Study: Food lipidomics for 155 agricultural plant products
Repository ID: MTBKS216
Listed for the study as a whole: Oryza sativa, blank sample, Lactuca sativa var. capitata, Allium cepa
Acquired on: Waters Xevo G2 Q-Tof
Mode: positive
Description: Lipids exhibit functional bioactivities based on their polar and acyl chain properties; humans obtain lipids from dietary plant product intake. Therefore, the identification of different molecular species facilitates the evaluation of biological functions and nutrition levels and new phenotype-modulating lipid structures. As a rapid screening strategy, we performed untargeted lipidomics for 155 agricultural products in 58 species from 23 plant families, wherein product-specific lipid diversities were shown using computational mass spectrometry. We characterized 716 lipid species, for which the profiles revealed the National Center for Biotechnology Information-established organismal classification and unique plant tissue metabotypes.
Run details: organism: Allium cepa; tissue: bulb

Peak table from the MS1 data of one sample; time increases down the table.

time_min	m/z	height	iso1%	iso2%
6.66	890.775	3.0e2	-	-
6.66	714.520	2.8e2	-	-
6.66	1059.826	8.4e2	-	-
6.66	1053.860	5.8e2	-	-
6.66	712.483	4.3e2	-	-
6.66	951.794	3.6e2	-	-
6.66	874.644	3.4e2	-	-
6.66	932.788	4.6e2	-	-
6.66	1063.778	3.5e2	-	-
6.66	916.783	2.8e2	-	-
6.66	646.563	2.7e2	-	-
6.67	1011.858	4.8e2	-	-
6.67	886.750	9.4e2	63	-
6.67	1058.814	8.2e2	-	-
6.67	693.437	5.2e2	-	-
6.67	338.343	5.1e2	-	-
6.67	893.746	3.6e2	-	-
6.67	573.494	3.6e2	-	-
6.68	149.028	5.8e2	-	-
6.68	785.574	3.3e2	-	-
6.69	646.571	4.0e2	-	-
6.69	889.783	3.9e2	-	-
6.69	171.154	3.8e2	-	-
6.70	188.957	9.3e2	-	-
6.70	760.584	5.6e2	-	-
6.70	279.162	4.7e2	-	-
6.70	573.480	3.7e2	-	-
6.70	169.132	3.7e2	-	-
6.70	919.757	3.1e2	-	-
6.70	870.707	3.0e2	-	-
6.71	879.726	7.8e2	-	-
6.71	872.705	6.0e2	-	-
6.71	955.815	6.0e2	66	-
6.71	129.103	3.8e2	-	-
6.71	873.731	3.6e2	-	-
6.71	870.683	2.8e2	-	-
6.71	888.750	5.9e2	-	-
6.72	886.751	4.7e2	-	-
6.72	880.747	6.1e2	-	-
6.72	1053.883	3.9e2	-	-
6.72	632.554	3.0e2	-	-
6.73	692.511	4.0e2	-	-
6.73	955.785	3.8e2	-	-
6.73	1200.906	3.0e2	-	-
6.73	782.581	2.9e2	-	-
6.73	918.780	2.6e2	-	-
6.73	671.457	4.8e2	42	-
6.73	199.172	2.6e2	-	-
6.73	392.286	5.2e2	-	-
6.73	760.582	2.9e2	-	-
6.73	919.733	2.9e2	-	-
6.74	710.473	5.2e2	-	-
6.74	955.805	3.4e2	-	-
6.74	879.765	3.0e2	-	-
6.74	129.107	2.8e2	-	-
6.74	427.382	3.3e2	-	-
6.75	784.582	5.3e2	-	-
6.75	623.624	3.5e2	-	-
6.75	241.203	3.3e2	-	-
6.75	708.655	5.2e2	-	-
6.75	171.151	4.9e2	-	-
6.76	171.134	3.4e2	-	-
6.76	898.740	3.1e2	-	-
6.76	139.122	2.9e2	-	-
6.76	870.697	2.7e2	-	-
6.76	1205.863	2.6e2	-	-
6.76	693.446	4.1e2	-	-
6.76	874.664	5.0e2	-	-
6.77	188.958	9.1e2	-	-
6.77	872.562	7.1e2	-	-
6.77	646.558	4.9e2	-	-
6.77	870.731	2.7e2	-	-
6.77	888.773	6.6e2	-	-
6.77	758.585	4.5e2	-	-
6.78	1085.814	4.1e2	-	-
6.78	149.023	9.8e2	12	-
6.78	279.152	3.0e2	-	-
6.79	712.496	4.9e2	-	-
6.79	695.457	4.2e2	-	-
6.79	429.366	4.1e2	-	-
6.79	886.732	3.9e2	-	-
6.79	872.578	8.1e2	-	-
6.79	1079.862	3.7e2	-	-
6.79	886.764	3.7e2	-	-
6.79	1036.824	5.1e2	-	-
6.79	1037.856	3.7e2	-	-
6.79	872.729	3.4e2	-	-
6.79	902.784	3.3e2	-	-
6.79	241.200	2.9e2	-	-
6.80	1062.841	8.0e2	-	-
6.80	207.157	3.2e2	-	-
6.81	199.171	2.8e2	-	-
6.81	190.957	8.5e2	-	-
6.81	1063.868	7.6e2	-	-
6.81	690.494	5.9e2	-	-
6.81	149.020	5.5e2	-	-
6.81	167.031	5.0e2	-	-
6.81	860.636	3.4e2	-	-
6.82	716.513	3.0e2	-	-
6.82	147.931	9.4e2	-	-
